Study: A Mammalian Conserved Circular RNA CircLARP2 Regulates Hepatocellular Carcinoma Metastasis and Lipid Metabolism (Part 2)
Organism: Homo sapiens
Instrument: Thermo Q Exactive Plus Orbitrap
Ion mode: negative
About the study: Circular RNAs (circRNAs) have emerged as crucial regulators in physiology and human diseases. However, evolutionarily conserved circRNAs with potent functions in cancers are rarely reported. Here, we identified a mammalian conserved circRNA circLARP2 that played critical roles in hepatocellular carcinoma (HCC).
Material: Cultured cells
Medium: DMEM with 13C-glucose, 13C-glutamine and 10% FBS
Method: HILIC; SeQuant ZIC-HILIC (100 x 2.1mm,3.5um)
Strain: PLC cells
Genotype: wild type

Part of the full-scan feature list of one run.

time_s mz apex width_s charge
191 675.153 2.5e5 2 1
192 191.108 3.7e5 2 1
192 501.110 4.5e5 2 1
192 235.072 1.7e5 4 -
193 114.934 8.7e5 16 -
193 315.181 2.0e5 2 -
193 410.221 1.8e5 2 -
193 136.892 6.3e5 24 -
193 506.196 2.9e5 2 1
194 173.118 1.0e6 2 1
194 160.935 6.0e5 24 -
194 239.060 1.6e5 2 -
195 185.082 1.6e5 2 -
195 358.260 2.6e5 2 1
195 118.899 1.8e5 6 -
196 751.206 8.2e5 3 1
196 376.270 7.5e5 2 1
196 199.851 4.8e5 19 -
196 135.895 2.4e5 16 -
198 342.855 2.3e5 33 -
198 230.869 1.7e5 14 -
200 325.202 3.1e5 2 1
200 144.923 8.2e5 35 -
200 118.933 1.8e5 94 -
200 114.934 1.1e6 38 -
200 417.182 9.9e5 3 -
200 181.072 8.2e5 499 -
200 156.981 4.1e5 5 -
200 416.191 4.1e5 4 1
200 187.134 3.0e5 2 -
200 104.929 2.3e5 128 -
201 187.942 8.3e5 98 -
201 401.187 3.1e5 3 1
201 189.931 2.2e5 78 -
201 113.926 2.0e5 6 -
201 319.202 1.7e5 2 -
201 372.185 1.0e6 2 1
201 207.139 9.8e5 2 1
201 159.975 8.7e5 6 -
201 117.919 4.0e5 5 -
201 102.938 3.3e5 5 -
201 590.103 2.9e5 4 1
201 658.090 2.3e5 4 1
201 118.927 6.3e5 44 -
201 148.919 5.6e5 145 -
201 485.169 3.6e5 3 1
201 243.160 4.1e5 2 -
201 358.260 3.4e5 2 1
201 376.270 3.1e5 2 1
201 522.115 2.3e5 3 1
201 339.911 2.0e5 114 -
201 418.185 1.7e5 3 -
202 174.864 3.3e5 80 -
202 356.244 1.9e5 2 -
202 429.120 1.8e5 3 -
204 309.171 3.5e5 2 -
205 376.270 4.9e5 2 1
205 270.207 3.7e5 2 1
205 256.846 2.5e5 79 -
206 237.149 6.2e5 2 1
206 216.854 9.8e5 58 -
206 201.859 5.0e5 78 -
206 198.864 2.5e5 12 -
206 230.869 2.4e5 32 -
206 217.854 2.3e5 45 -
206 258.901 1.9e5 27 -
206 154.063 1.8e5 2 -
206 200.012 1.7e5 2 -
206 307.116 3.8e5 2 1
207 429.150 3.8e5 2 1
207 220.147 3.1e5 2 -
207 218.853 1.7e5 83 -
207 351.134 2.0e5 2 -
207 393.101 1.6e5 2 -
209 210.077 2.9e5 2 -
209 257.856 2.2e5 62 -
210 356.244 3.2e5 2 -
211 476.834 1.7e5 30 -
211 313.238 2.0e5 2 -
212 263.165 5.8e5 2 1
212 309.171 4.8e5 2 1
213 393.228 4.6e5 2 1
213 431.220 9.9e5 2 1
214 187.134 5.8e5 2 1
214 342.228 3.2e5 2 1
215 224.093 3.3e5 2 -
216 331.249 2.2e5 2 -
217 507.320 2.3e5 2 -
218 855.034 4.5e5 2 1
218 741.057 8.9e5 2 1
218 544.822 1.7e5 28 -
220 199.851 4.5e5 32 -
220 358.260 2.7e5 3 -
220 118.900 1.7e5 2 -
221 249.149 2.7e5 2 -
221 388.177 1.8e5 2 1
222 459.202 2.0e5 2 -
222 342.228 4.1e5 2 1
222 354.828 2.6e5 87 -
223 300.124 6.5e5 2 1
223 343.212 1.7e5 2 -
223 136.894 4.7e5 138 -
223 342.855 2.9e5 30 -
223 331.249 2.6e5 2 -
223 566.188 9.5e5 2 1
223 594.220 5.1e5 2 1
224 144.923 8.5e5 28 -
224 384.267 5.2e5 2 1
224 102.933 4.7e5 156 -
224 132.868 3.7e5 26 -
224 134.865 2.1e5 29 -
224 340.859 3.4e5 31 -
225 313.238 2.9e5 3 1
225 208.098 2.0e5 2 -
225 271.862 2.1e5 88 -
225 270.862 7.9e5 79 -
225 308.223 2.0e5 2 -
226 298.894 3.0e5 79 -
226 286.239 7.1e5 2 1
226 354.227 1.8e5 2 -
226 257.095 8.1e5 2 1
227 118.927 4.8e5 1 -
227 360.275 7.1e5 2 1
227 387.286 1.8e5 2 -
228 334.091 2.4e5 2 -
228 288.085 2.3e5 2 -
228 356.073 2.3e5 2 -
228 158.978 1.8e5 4 -
228 327.196 3.9e5 2 1
228 358.260 2.0e5 4 1
229 251.165 2.4e5 2 1
229 607.443 1.6e5 2 -
230 250.887 1.9e5 86 -
231 342.228 2.6e5 4 -
231 257.049 2.6e5 2 -
232 114.934 9.1e5 4 -
232 337.119 3.1e5 9 1
232 313.238 4.0e5 2 1
233 312.989 2.6e5 2 -
233 313.078 2.4e5 2 1
234 309.207 2.0e5 2 -
234 311.223 5.2e5 3 1
234 350.246 3.2e5 2 1
235 444.223 1.8e5 3 -
235 445.213 1.9e5 2 -
235 118.927 5.9e5 10 -
235 339.100 2.4e5 2 -
235 400.216 2.0e5 2 -
236 413.156 2.3e5 2 -
236 345.168 2.3e5 2 1
236 425.111 2.0e5 2 -
236 367.150 5.1e5 2 1
237 323.223 3.6e5 2 1
237 138.890 1.7e5 120 -
237 374.893 1.6e5 74 -
238 497.348 7.4e5 2 1
238 159.939 1.8e5 79 -
238 275.165 1.7e5 2 -
238 114.934 8.8e5 10 -
238 342.228 1.9e5 2 -
239 213.069 4.2e5 2 -
239 476.834 1.8e5 23 -
241 118.927 5.3e5 7 -
241 247.170 8.7e5 2 1
241 215.165 1.7e5 2 -
242 577.323 2.0e5 2 -
242 544.822 1.7e5 45 -
242 422.816 1.8e5 86 -
245 148.061 1.0e6 40 -
245 342.855 2.5e5 44 -
245 216.934 2.2e5 69 -
245 174.887 2.0e5 97 -
245 158.978 2.0e5 2 -
246 118.927 5.0e5 3 -
246 529.386 2.0e5 2 -
246 114.934 8.6e5 35 -
246 233.014 2.8e5 2 -
246 237.235 1.9e5 2 -
246 345.132 8.4e5 2 1
246 227.201 2.1e5 2 -
247 309.207 2.6e5 2 1
247 413.119 1.9e5 2 -
247 679.500 1.7e5 2 -
248 118.927 4.6e5 7 -
248 512.353 3.0e5 2 1
248 506.333 2.4e5 2 1
249 282.883 2.4e5 44 -
249 340.940 3.1e5 67 -
249 298.238 2.2e5 2 -
250 315.254 8.8e5 2 1
250 313.238 4.8e5 5 1
251 529.386 2.7e5 2 1
251 295.228 1.1e6 2 1
253 131.944 8.0e5 69 -
253 340.859 3.0e5 52 -
254 253.217 1.6e5 4 -
254 594.220 4.6e5 2 1
254 622.251 2.9e5 2 1
254 412.298 1.7e5 2 -
254 118.927 4.4e5 6 -
